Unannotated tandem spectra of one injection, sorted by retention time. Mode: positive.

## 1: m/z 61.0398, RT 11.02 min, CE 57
Vs >70%:
61.0398

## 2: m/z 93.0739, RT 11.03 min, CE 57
Vs >70%:
50.3155, 53.2143, 62.6546, 89.1105

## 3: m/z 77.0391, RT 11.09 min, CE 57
Vs >70%:
51.0233
S 30-70%:
77.0389
M 10-30%:
50.0155, 53.0389
W <10%:
51.8007

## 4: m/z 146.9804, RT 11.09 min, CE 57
Vs >70%:
64.9275, 123.9644
M 10-30%:
54.0191

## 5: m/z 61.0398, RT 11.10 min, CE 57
Vs >70%:
61.0398
W <10%:
50.5721

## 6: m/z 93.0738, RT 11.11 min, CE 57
Vs >70%:
51.0153, 75.9949, 84.5000, 85.1943

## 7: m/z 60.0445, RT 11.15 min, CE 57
Vs >70%:
60.0446
W <10%:
52.3535

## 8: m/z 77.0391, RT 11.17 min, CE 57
Vs >70%:
51.0232
S 30-70%:
50.0153, 77.0386
M 10-30%:
53.0387
W <10%:
55.6341

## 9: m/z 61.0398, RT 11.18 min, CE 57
Vs >70%:
61.0398

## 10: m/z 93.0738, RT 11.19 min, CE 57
Vs >70%:
61.9833, 64.0275, 77.0800, 78.0686, 79.9764

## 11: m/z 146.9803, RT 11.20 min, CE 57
Vs >70%:
64.9274, 123.9643
M 10-30%:
56.2611, 71.7329, 97.8833

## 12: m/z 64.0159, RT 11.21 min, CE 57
Vs >70%:
55.5482

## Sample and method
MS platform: Thermo Q Exactive HF hybrid Orbitrap
Run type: blank
Title: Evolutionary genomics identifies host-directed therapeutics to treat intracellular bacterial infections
